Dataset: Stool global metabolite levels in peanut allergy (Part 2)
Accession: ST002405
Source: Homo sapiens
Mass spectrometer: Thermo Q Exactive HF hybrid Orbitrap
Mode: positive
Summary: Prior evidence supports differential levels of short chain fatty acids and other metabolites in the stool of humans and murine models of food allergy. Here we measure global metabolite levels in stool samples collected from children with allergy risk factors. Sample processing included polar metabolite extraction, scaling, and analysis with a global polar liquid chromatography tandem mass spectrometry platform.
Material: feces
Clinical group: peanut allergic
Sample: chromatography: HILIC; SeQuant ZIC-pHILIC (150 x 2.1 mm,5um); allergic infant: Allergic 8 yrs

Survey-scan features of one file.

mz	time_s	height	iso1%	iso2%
175.0717	495	1.2e5	-	-
155.0690	496	4.3e5	-	-
301.1379	496	2.4e5	-	-
216.1225	496	2.4e5	-	-
205.0439	496	2.3e5	-	-
87.0270	496	2.1e5	-	-
296.1267	496	1.9e5	-	-
349.2073	496	1.9e5	-	-
150.4955	496	1.7e5	-	-
255.1328	496	1.7e5	-	-
144.0661	496	1.6e5	-	-
409.1851	496	1.5e5	-	-
157.0970	496	1.4e5	-	-
342.1383	496	1.3e5	-	-
70.0660	496	1.2e5	-	-
175.1213	496	1.2e5	-	-
244.1298	497	7.8e5	15	-
102.0556	497	7.3e5	-	-
138.0490	497	5.4e5	-	-
245.1144	497	4.5e5	-	-
213.0879	497	4.4e5	-	-
158.0682	497	3.6e5	-	-
139.0182	497	3.3e5	-	-
222.1347	497	3.0e5	-	-
213.0860	497	2.8e5	-	-
239.1014	497	2.7e5	-	-
149.6231	497	2.7e5	-	-
150.0401	497	2.6e5	-	-
217.1552	497	2.6e5	-	-
212.1022	497	2.6e5	-	-
146.0603	497	2.4e5	-	-
162.0762	497	2.0e5	-	-
274.1271	497	1.7e5	-	-
347.0929	497	1.7e5	-	-
114.0556	497	1.5e5	-	-
242.1125	497	1.5e5	-	-
262.0924	497	1.4e5	-	-
327.1932	497	1.3e5	-	-
359.2382	497	1.2e5	-	-
378.1752	497	1.2e5	-	-
226.0698	497	1.2e5	-	-
322.1491	497	1.2e5	-	-
133.0597	497	1.2e5	-	-
248.1506	497	1.1e5	-	-
118.0656	497	1.1e5	-	-
222.0763	497	1.1e5	-	-
330.1537	497	1.1e5	-	-
234.1325	499	3.6e5	-	-
163.1333	499	2.9e5	-	-
159.0920	499	2.7e5	-	-
114.0552	499	2.0e5	-	-
347.0965	499	2.0e5	-	-
286.1412	499	1.9e5	-	-
241.1540	499	1.9e5	-	-
113.0003	499	1.7e5	-	-
269.1485	499	1.6e5	-	-
242.1147	499	1.5e5	-	-
355.1884	499	1.4e5	-	-
144.0812	499	1.4e5	-	-
174.1654	499	1.3e5	-	-
88.0613	499	1.3e5	-	-
285.1572	499	1.3e5	-	-
199.0713	499	1.2e5	-	-
339.1554	499	1.1e5	-	-
238.1282	499	1.1e5	-	-
244.1278	500	8.3e5	14	-
164.0923	500	8.2e5	-	-
168.0660	500	7.8e5	-	-
309.1822	500	6.8e5	19	-
196.0608	500	5.3e5	-	-
231.1160	500	4.2e5	-	-
301.1740	500	3.2e5	-	-
155.0693	500	2.2e5	-	-
204.1423	500	2.1e5	-	-
225.1207	500	2.1e5	-	-
149.1008	500	2.0e5	-	-
108.0484	500	2.0e5	-	-
327.1896	500	1.9e5	-	-
228.0988	500	1.9e5	-	-
229.1194	500	1.8e5	-	-
381.1670	500	1.6e5	-	-
228.1222	500	1.5e5	-	-
192.0872	500	1.4e5	-	-
310.1826	500	1.2e5	-	-
206.0948	500	1.2e5	-	-
331.2329	500	1.1e5	-	-
172.0608	500	1.1e5	-	-
109.0642	500	1.1e5	-	-
309.1793	502	6.7e5	20	-
144.1024	502	5.4e5	-	-
289.1379	502	3.0e5	-	-
179.1068	502	3.0e5	-	-
202.1073	502	2.7e5	-	-
255.0962	502	2.6e5	-	-
146.0606	502	2.6e5	-	-
301.1774	502	2.1e5	-	-
171.1497	502	2.0e5	-	-
248.1118	502	2.0e5	-	-
228.1334	502	2.0e5	-	-
186.1130	502	1.9e5	-	-
157.0975	502	1.8e5	-	-
274.1298	502	1.6e5	-	-
281.1490	502	1.5e5	-	-
312.1433	502	1.5e5	-	-
285.1540	502	1.4e5	-	-
119.0859	502	1.2e5	-	-
160.1083	502	1.2e5	-	-
233.1219	502	1.2e5	-	-
332.1475	502	1.1e5	-	-
152.1284	503	3.1e5	-	-
218.1396	503	2.2e5	-	-
225.1221	503	1.7e5	-	-
214.1192	503	1.7e5	-	-
194.0817	503	1.4e5	-	-
229.0817	503	1.2e5	-	-
182.0925	503	1.2e5	-	-
240.1429	503	1.2e5	-	-
311.1203	503	1.1e5	-	-
234.1347	505	4.1e5	-	-
196.0612	505	3.7e5	-	-
255.0984	505	3.3e5	-	-
254.1010	505	3.1e5	-	-
134.0357	505	2.2e5	-	-
218.1379	505	2.1e5	-	-
228.1353	505	2.1e5	-	-
392.1763	505	1.4e5	-	-
312.1460	505	1.3e5	-	-
313.1378	505	1.2e5	-	-
240.1453	505	1.1e5	-	-
219.1052	505	1.1e5	-	-
316.1490	505	1.1e5	-	-
273.1093	506	5.2e5	15	-
236.1138	506	4.1e5	-	-
289.1409	506	3.0e5	-	-
374.2155	506	2.9e5	-	-
213.0987	506	2.7e5	-	-
207.1023	506	2.6e5	-	-
111.0559	506	2.2e5	-	-
392.1721	506	1.9e5	-	-
301.1410	506	1.7e5	-	-
180.1026	506	1.6e5	-	-
217.1557	506	1.6e5	-	-
241.1560	506	1.4e5	-	-
315.1933	506	1.4e5	-	-
173.0426	506	1.4e5	-	-
258.1099	506	1.3e5	-	-
178.0716	506	1.3e5	-	-
160.1085	506	1.3e5	-	-
226.0925	506	1.3e5	-	-
311.1227	506	1.1e5	-	-
254.1126	506	1.1e5	-	-
261.1518	507	4.9e5	-	-
119.0861	507	3.3e5	-	-
216.1238	507	2.7e5	-	-
276.1429	507	2.5e5	-	-
259.1276	507	1.9e5	-	-
146.9808	507	1.8e5	-	-
91.0548	507	1.6e5	-	-
341.1804	507	1.4e5	-	-
271.1359	507	1.4e5	-	-
166.1444	507	1.4e5	-	-
421.1974	507	1.1e5	-	-
273.1069	509	4.4e5	-	-
346.1629	509	4.0e5	-	-
236.1118	509	3.0e5	-	-
319.1671	509	2.7e5	26	-
259.1303	509	2.3e5	-	-
253.1534	509	2.3e5	-	-
276.1457	509	2.2e5	-	-
313.1887	509	2.1e5	-	-
138.0555	509	2.0e5	-	-
208.1173	509	1.9e5	-	-
221.0964	509	1.7e5	-	-
161.0966	509	1.3e5	-	-
182.0932	509	1.2e5	-	-
165.0916	510	6.0e5	-	-
169.0977	510	4.4e5	-	-
144.9826	510	4.0e5	-	-
319.1636	510	2.5e5	29	-
198.0227	510	2.3e5	-	-
186.1130	510	1.6e5	-	-
215.1033	512	5.4e5	-	-
148.0610	512	3.3e5	-	-
119.0863	512	2.6e5	-	-
313.1855	512	2.4e5	-	-
253.1559	512	2.2e5	-	-
342.1644	512	1.7e5	-	-
116.0713	512	1.5e5	-	-
272.1591	512	1.4e5	-	-
388.1846	512	1.3e5	-	-
172.0973	512	1.2e5	-	-
265.1196	512	1.1e5	-	-
186.0766	513	2.4e5	-	-
150.1130	513	1.9e5	-	-
304.2105	513	1.8e5	-	-
244.0785	513	1.8e5	-	-
189.0764	513	1.4e5	-	-
197.0929	513	1.3e5	-	-
180.0768	513	1.1e5	-	-
139.0184	515	2.5e5	-	-
